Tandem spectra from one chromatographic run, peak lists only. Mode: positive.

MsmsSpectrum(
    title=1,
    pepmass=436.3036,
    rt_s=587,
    ms2={87.028: 0.06, 184.020: 0.06, 235.101: 0.06, 271.993: 0.09, 293.946: 0.06, 301.248: 0.09, 324.185: 0.13, 329.903: 0.07, 379.950: 0.06, 436.306: 1.00}
)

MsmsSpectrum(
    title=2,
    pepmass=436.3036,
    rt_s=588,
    ms2={90.980: 0.06, 115.037: 0.07, 140.906: 0.05, 187.001: 0.09, 229.967: 0.06, 261.184: 0.06, 270.931: 0.07, 324.181: 0.20, 394.200: 0.06, 436.303: 1.00}
)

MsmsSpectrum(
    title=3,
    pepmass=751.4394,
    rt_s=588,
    ms2={199.069: 0.12, 219.176: 0.15, 243.171: 0.10, 323.157: 0.09, 385.288: 0.12, 585.351: 0.10, 636.809: 0.11, 722.411: 0.11, 749.424: 0.12, 751.439: 1.00}
)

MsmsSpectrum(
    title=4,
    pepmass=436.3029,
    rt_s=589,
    ms2={80.948: 0.19, 167.105: 0.09, 226.872: 0.10, 249.012: 0.11, 273.853: 0.08, 279.813: 0.09, 331.224: 0.11, 415.084: 0.11, 416.049: 0.08, 436.305: 1.00}
)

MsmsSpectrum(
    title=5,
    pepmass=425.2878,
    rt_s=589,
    ms2={93.072: 0.09, 149.048: 0.10, 156.980: 0.08, 169.127: 0.07, 211.112: 0.07, 211.169: 0.07, 227.086: 0.08, 334.261: 0.10, 423.264: 0.09, 425.289: 1.00}
)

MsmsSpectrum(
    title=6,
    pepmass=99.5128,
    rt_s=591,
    ms2={79.000: 1.00, 83.996: 0.38, 87.005: 0.26, 88.004: 0.43, 88.022: 0.48, 89.001: 0.31, 97.011: 0.96, 97.030: 0.46, 98.006: 0.84}
)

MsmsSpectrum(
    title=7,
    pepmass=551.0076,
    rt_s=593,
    ms2={119.086: 1.00, 509.978: 0.32, 527.999: 0.95, 528.496: 0.41, 528.992: 0.53, 529.483: 0.47, 536.991: 0.91, 537.990: 0.49, 538.482: 0.22, 540.499: 0.25}
)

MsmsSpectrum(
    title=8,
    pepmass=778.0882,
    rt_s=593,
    ms2={201.108: 0.11, 260.181: 0.11, 288.125: 0.11, 358.775: 0.10, 406.433: 0.12, 429.953: 0.12, 561.974: 0.13, 693.991: 1.00, 736.045: 0.25, 778.092: 0.20}
)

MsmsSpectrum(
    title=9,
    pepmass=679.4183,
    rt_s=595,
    ms2={123.033: 0.02, 159.121: 0.01, 233.042: 0.02, 255.116: 0.02, 275.060: 0.02, 279.086: 0.01, 499.240: 0.02, 677.395: 0.02, 677.437: 0.03, 679.418: 1.00}
)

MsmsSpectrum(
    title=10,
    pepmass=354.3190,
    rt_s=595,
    ms2={75.027: 0.23, 113.079: 0.36, 123.046: 0.20, 141.103: 0.27, 216.018: 0.18, 300.854: 0.18, 331.303: 0.91, 332.304: 0.39, 352.160: 0.18, 354.321: 1.00}
)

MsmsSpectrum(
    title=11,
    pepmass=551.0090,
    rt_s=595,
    ms2={95.008: 0.41, 115.963: 0.34, 133.975: 0.29, 216.955: 0.22, 225.009: 0.27, 415.243: 0.23, 527.990: 0.93, 528.521: 0.24, 537.000: 1.00, 537.981: 0.30}
)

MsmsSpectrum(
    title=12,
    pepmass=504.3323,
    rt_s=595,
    ms2={114.953: 0.09, 160.930: 0.10, 182.132: 0.11, 259.061: 0.10, 277.063: 0.16, 385.277: 0.10, 392.216: 0.12, 428.336: 0.13, 502.365: 0.12, 504.330: 1.00}
)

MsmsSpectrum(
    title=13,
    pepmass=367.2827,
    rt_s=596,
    ms2={121.108: 0.09, 173.820: 0.11, 185.148: 0.10, 201.078: 0.10, 202.049: 0.11, 205.196: 0.10, 224.139: 0.18, 286.949: 0.11, 365.141: 0.13, 367.283: 1.00}
)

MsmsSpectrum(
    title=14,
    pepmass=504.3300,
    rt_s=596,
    ms2={185.047: 0.18, 197.081: 0.22, 243.066: 0.17, 325.067: 0.18, 335.269: 0.19, 385.278: 0.23, 387.274: 0.25, 465.250: 0.16, 502.311: 0.18, 504.332: 1.00}
)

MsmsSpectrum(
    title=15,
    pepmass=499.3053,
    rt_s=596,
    ms2={143.013: 0.11, 191.089: 0.08, 195.068: 0.12, 201.863: 0.07, 267.018: 0.13, 325.948: 0.10, 348.904: 0.07, 385.272: 0.08, 416.746: 0.09, 499.304: 1.00}
)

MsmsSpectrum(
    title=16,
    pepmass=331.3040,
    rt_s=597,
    ms2={77.006: 0.26, 95.017: 0.22, 96.088: 0.14, 139.150: 0.18, 141.107: 0.14, 166.119: 0.18, 249.919: 0.21, 250.894: 0.14, 313.300: 0.30, 331.306: 1.00}
)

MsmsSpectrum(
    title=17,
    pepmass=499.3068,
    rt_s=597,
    ms2={109.103: 0.14, 121.031: 0.13, 140.903: 0.09, 186.912: 0.11, 236.975: 0.09, 347.207: 0.11, 354.139: 0.09, 385.275: 0.18, 444.234: 0.10, 499.302: 1.00}
)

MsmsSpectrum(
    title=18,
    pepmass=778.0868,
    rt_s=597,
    ms2={175.987: 0.16, 229.942: 0.16, 325.241: 0.18, 362.248: 0.16, 372.921: 0.21, 450.949: 0.22, 561.967: 0.27, 693.989: 1.00, 694.990: 0.29, 736.028: 0.45}
)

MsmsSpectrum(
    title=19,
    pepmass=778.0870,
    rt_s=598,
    ms2={256.966: 0.14, 429.952: 0.17, 441.820: 0.14, 598.741: 0.14, 603.701: 0.13, 668.325: 0.18, 693.994: 1.00, 694.989: 0.51, 736.042: 0.64, 775.432: 0.14}
)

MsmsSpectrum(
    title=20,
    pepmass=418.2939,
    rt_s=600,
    ms2={158.964: 0.12, 215.033: 0.14, 242.856: 0.17, 252.165: 0.10, 256.075: 0.12, 306.169: 0.18, 359.834: 0.10, 407.235: 0.12, 416.277: 0.20, 418.298: 1.00}
)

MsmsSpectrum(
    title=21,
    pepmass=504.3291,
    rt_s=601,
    ms2={197.072: 0.13, 218.121: 0.16, 227.059: 0.13, 254.136: 0.22, 274.977: 0.14, 305.169: 0.13, 332.190: 0.20, 458.426: 0.15, 502.315: 0.49, 504.329: 1.00}
)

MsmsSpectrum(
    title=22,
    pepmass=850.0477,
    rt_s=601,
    ms2={165.943: 0.03, 227.927: 0.06, 228.910: 0.03, 245.936: 0.04, 248.914: 0.05, 319.935: 0.03, 675.977: 0.07, 808.001: 1.00, 809.002: 0.15, 850.052: 0.28}
)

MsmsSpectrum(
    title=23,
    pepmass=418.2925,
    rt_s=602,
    ms2={80.950: 0.10, 108.042: 0.15, 171.066: 0.12, 204.038: 0.11, 301.128: 0.10, 304.157: 0.10, 331.218: 0.11, 332.961: 0.11, 377.977: 0.10, 418.292: 1.00}
)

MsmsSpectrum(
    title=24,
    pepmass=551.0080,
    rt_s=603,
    ms2={95.011: 0.20, 115.967: 0.29, 480.993: 0.26, 509.990: 0.28, 527.999: 1.00, 528.999: 0.33, 536.999: 0.91, 537.501: 0.35, 538.000: 0.82, 538.497: 0.21}
)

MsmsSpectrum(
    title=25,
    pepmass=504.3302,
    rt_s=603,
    ms2={80.948: 0.11, 140.992: 0.10, 157.018: 0.11, 197.144: 0.11, 203.137: 0.12, 369.248: 0.11, 392.210: 0.12, 442.313: 0.11, 502.316: 0.22, 504.332: 1.00}
)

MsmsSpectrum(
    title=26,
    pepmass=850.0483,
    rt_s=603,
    ms2={175.989: 0.04, 228.915: 0.04, 248.917: 0.04, 299.932: 0.04, 563.966: 0.05, 675.983: 0.07, 808.003: 1.00, 809.003: 0.21, 809.996: 0.03, 850.049: 0.23}
)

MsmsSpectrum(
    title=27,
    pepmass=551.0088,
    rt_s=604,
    ms2={109.101: 0.22, 115.965: 0.29, 280.109: 0.18, 303.034: 0.20, 319.939: 0.20, 480.997: 0.21, 527.996: 0.65, 528.492: 0.21, 537.000: 1.00, 549.363: 0.19}
)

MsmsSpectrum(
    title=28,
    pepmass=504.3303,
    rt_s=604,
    ms2={190.122: 0.13, 236.126: 0.12, 332.182: 0.09, 392.218: 0.09, 429.759: 0.12, 444.063: 0.11, 444.307: 0.19, 446.307: 0.16, 502.309: 0.18, 504.336: 1.00}
)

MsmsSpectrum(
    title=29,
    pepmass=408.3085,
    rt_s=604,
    ms2={81.018: 0.85, 137.137: 0.24, 221.176: 0.81, 236.161: 0.76, 250.178: 1.00, 251.185: 0.23, 266.175: 0.61, 278.211: 0.34, 295.208: 0.21, 362.303: 0.32}
)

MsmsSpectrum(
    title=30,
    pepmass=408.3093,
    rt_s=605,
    ms2={81.019: 0.24, 94.026: 0.13, 221.178: 0.11, 236.163: 0.34, 250.180: 1.00, 251.183: 0.11, 266.175: 0.23, 362.306: 0.12, 406.298: 0.11, 408.311: 0.09}
)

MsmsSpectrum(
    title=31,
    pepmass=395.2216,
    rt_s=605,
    ms2={170.995: 0.29, 174.991: 0.35, 210.113: 0.32, 331.175: 0.48, 349.191: 0.38, 367.200: 1.00, 368.200: 0.42, 369.192: 0.47, 372.209: 0.94, 374.203: 0.32}
)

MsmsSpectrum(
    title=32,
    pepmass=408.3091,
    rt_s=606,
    ms2={81.019: 0.25, 94.027: 0.22, 206.152: 0.17, 221.175: 0.30, 222.182: 0.12, 236.163: 0.68, 250.179: 1.00, 266.174: 0.42, 362.309: 0.13, 406.292: 0.27}
)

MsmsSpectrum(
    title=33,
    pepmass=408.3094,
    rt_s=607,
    ms2={81.019: 0.27, 94.027: 0.14, 178.122: 0.12, 221.173: 0.23, 236.162: 0.40, 250.179: 1.00, 251.180: 0.11, 266.175: 0.29, 362.305: 0.14, 406.294: 0.18}
)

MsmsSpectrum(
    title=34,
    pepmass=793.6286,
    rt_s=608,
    ms2={221.176: 0.22, 222.179: 0.43, 236.160: 0.31, 250.179: 1.00, 362.306: 0.20, 406.299: 0.21, 408.306: 0.82, 409.308: 0.22, 790.493: 0.22, 790.540: 0.19}
)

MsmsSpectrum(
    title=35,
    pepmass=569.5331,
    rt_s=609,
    ms2={131.087: 0.04, 134.074: 0.04, 280.149: 0.04, 287.161: 0.03, 299.892: 0.03, 313.298: 0.03, 317.243: 0.05, 331.302: 0.04, 393.338: 0.04, 569.534: 1.00}
)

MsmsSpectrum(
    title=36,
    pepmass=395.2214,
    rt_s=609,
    ms2={170.995: 0.47, 174.989: 0.44, 191.001: 0.47, 209.085: 0.26, 331.177: 0.35, 349.191: 1.00, 367.201: 0.79, 368.194: 0.33, 369.190: 0.25, 372.205: 0.44}
)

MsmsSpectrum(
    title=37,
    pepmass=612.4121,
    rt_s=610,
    ms2={211.959: 0.04, 215.143: 0.08, 311.716: 0.05, 355.070: 0.11, 491.383: 0.04, 503.299: 0.04, 511.354: 0.04, 554.231: 0.04, 609.352: 0.05, 612.416: 1.00}
)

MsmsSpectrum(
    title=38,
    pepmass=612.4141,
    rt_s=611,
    ms2={133.085: 0.04, 139.071: 0.04, 291.907: 0.04, 299.073: 0.04, 328.941: 0.04, 364.234: 0.05, 447.291: 0.05, 517.801: 0.04, 610.425: 0.05, 612.412: 1.00}
)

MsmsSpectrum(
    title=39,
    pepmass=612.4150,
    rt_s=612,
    ms2={93.035: 0.05, 146.945: 0.04, 153.001: 0.04, 186.120: 0.05, 209.148: 0.05, 278.009: 0.06, 355.067: 0.06, 447.273: 0.05, 539.298: 0.05, 612.413: 1.00}
)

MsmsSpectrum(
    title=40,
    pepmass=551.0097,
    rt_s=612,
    ms2={99.124: 0.26, 133.976: 0.29, 528.001: 0.88, 528.492: 0.25, 528.992: 0.51, 529.493: 0.30, 537.002: 1.00, 537.491: 0.31, 537.998: 0.33, 539.501: 0.54}
)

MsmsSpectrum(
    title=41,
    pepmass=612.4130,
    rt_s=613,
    ms2={81.033: 0.07, 174.981: 0.08, 196.105: 0.07, 264.904: 0.07, 273.181: 0.07, 324.985: 0.07, 346.841: 0.09, 435.267: 0.07, 609.355: 0.08, 612.418: 1.00}
)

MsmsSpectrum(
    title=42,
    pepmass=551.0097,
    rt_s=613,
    ms2={95.011: 0.31, 115.963: 0.32, 371.107: 0.28, 527.988: 1.00, 528.497: 0.29, 537.001: 0.68, 537.497: 0.33, 537.997: 0.25, 538.485: 0.24, 538.989: 0.21}
)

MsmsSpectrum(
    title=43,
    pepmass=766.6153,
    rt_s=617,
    ms2={150.091: 0.15, 178.120: 0.16, 220.167: 0.17, 221.180: 0.28, 236.164: 0.47, 250.178: 1.00, 251.183: 0.19, 266.175: 0.43, 408.307: 0.79, 409.315: 0.17}
)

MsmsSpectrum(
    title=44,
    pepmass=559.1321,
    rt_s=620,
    ms2={207.033: 0.04, 225.061: 0.04, 226.047: 0.03, 299.076: 0.02, 357.038: 0.02, 357.074: 0.04, 371.096: 0.02, 373.099: 0.05, 374.101: 0.03, 559.133: 1.00}
)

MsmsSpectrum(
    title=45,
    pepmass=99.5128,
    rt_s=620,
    ms2={78.998: 0.18, 79.992: 0.03, 83.085: 0.08, 88.006: 0.30, 89.001: 0.06, 91.008: 0.14, 93.002: 0.10, 97.010: 1.00, 97.995: 0.11}
)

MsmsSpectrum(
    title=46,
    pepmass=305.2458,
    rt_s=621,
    ms2={80.947: 0.05, 153.005: 0.04, 164.177: 0.04, 211.111: 0.05, 218.869: 0.04, 225.912: 0.08, 260.167: 0.07, 302.897: 0.05, 303.179: 0.05, 305.246: 1.00}
)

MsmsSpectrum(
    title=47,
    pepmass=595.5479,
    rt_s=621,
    ms2={99.064: 0.04, 107.086: 0.04, 247.246: 0.03, 263.132: 0.03, 265.252: 0.03, 305.265: 0.03, 467.125: 0.03, 477.230: 0.03, 577.540: 0.06, 595.550: 1.00}
)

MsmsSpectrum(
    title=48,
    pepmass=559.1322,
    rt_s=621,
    ms2={191.022: 0.09, 227.082: 0.09, 285.012: 0.10, 298.147: 0.11, 341.979: 0.09, 373.099: 0.11, 374.103: 0.12, 446.340: 0.09, 457.112: 0.09, 559.133: 1.00}
)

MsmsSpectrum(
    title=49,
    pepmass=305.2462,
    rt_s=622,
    ms2={109.099: 0.10, 153.937: 0.10, 173.092: 0.08, 190.068: 0.15, 190.951: 0.08, 237.108: 0.09, 249.882: 0.09, 270.317: 0.08, 298.911: 0.08, 305.246: 1.00}
)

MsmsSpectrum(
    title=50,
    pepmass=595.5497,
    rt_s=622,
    ms2={85.929: 0.16, 108.086: 0.15, 186.025: 0.13, 237.184: 0.13, 400.185: 0.14, 505.183: 0.16, 558.456: 0.13, 577.540: 0.15, 593.435: 0.16, 595.548: 1.00}
)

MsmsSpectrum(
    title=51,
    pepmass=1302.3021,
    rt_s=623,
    ms2={197.081: 0.05, 314.848: 0.05, 343.133: 0.05, 381.297: 1.00, 382.311: 0.21, 383.295: 0.06, 473.230: 0.06, 580.189: 0.05, 943.996: 0.12, 944.955: 0.06}
)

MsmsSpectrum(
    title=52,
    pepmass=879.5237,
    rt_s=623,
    ms2={158.966: 0.08, 159.119: 0.07, 162.908: 0.25, 381.300: 1.00, 382.305: 0.12, 384.308: 0.07, 461.241: 0.06, 521.217: 0.16, 521.382: 0.07, 876.683: 0.08}
)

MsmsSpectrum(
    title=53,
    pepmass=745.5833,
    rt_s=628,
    ms2={341.308: 0.25, 381.299: 0.69, 382.302: 1.00, 383.305: 0.64, 387.278: 0.99, 387.777: 0.49, 388.277: 0.39, 566.428: 0.41, 566.930: 0.35, 567.425: 0.39}
)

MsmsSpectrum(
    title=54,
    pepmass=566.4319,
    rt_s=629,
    ms2={267.264: 0.14, 311.329: 0.10, 341.305: 0.16, 342.308: 0.12, 360.319: 0.08, 387.277: 1.00, 387.777: 0.45, 388.272: 0.25, 389.276: 0.13, 415.243: 0.11}
)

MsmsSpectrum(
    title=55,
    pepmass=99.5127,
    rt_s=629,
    ms2={88.008: 0.41, 97.009: 1.00, 98.005: 0.17}
)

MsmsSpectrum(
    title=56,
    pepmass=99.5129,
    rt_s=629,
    ms2={79.001: 0.33, 97.010: 1.00, 98.011: 0.20}
)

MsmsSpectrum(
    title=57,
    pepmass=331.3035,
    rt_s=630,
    ms2={77.005: 0.20, 99.063: 0.22, 149.102: 0.12, 207.123: 0.24, 239.130: 0.11, 271.264: 0.17, 273.272: 0.11, 287.174: 0.12, 317.109: 0.14, 331.306: 1.00}
)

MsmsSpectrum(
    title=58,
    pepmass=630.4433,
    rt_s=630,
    ms2={101.098: 0.23, 186.124: 1.00, 215.145: 0.37, 244.169: 0.41, 331.215: 0.35, 371.104: 0.25, 389.255: 0.39, 447.288: 0.56, 505.329: 0.29, 563.374: 0.29}
)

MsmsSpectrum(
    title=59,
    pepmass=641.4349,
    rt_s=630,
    ms2={81.008: 0.03, 137.012: 0.03, 215.142: 0.03, 226.056: 0.03, 271.152: 0.03, 297.119: 0.03, 302.205: 0.03, 621.364: 0.03, 639.455: 0.05, 641.433: 1.00}
)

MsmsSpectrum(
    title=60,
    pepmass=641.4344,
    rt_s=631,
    ms2={121.006: 0.05, 155.022: 0.08, 212.995: 0.04, 302.206: 0.04, 350.784: 0.05, 412.756: 0.05, 449.229: 0.05, 545.366: 0.05, 579.337: 0.05, 641.436: 1.00}
)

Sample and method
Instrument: maXis 4G
Study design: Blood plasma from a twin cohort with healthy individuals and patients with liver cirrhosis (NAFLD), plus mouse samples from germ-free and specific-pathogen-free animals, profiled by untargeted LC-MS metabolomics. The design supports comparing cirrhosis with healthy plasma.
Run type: blank
Study: Nobel twin study blood plasma
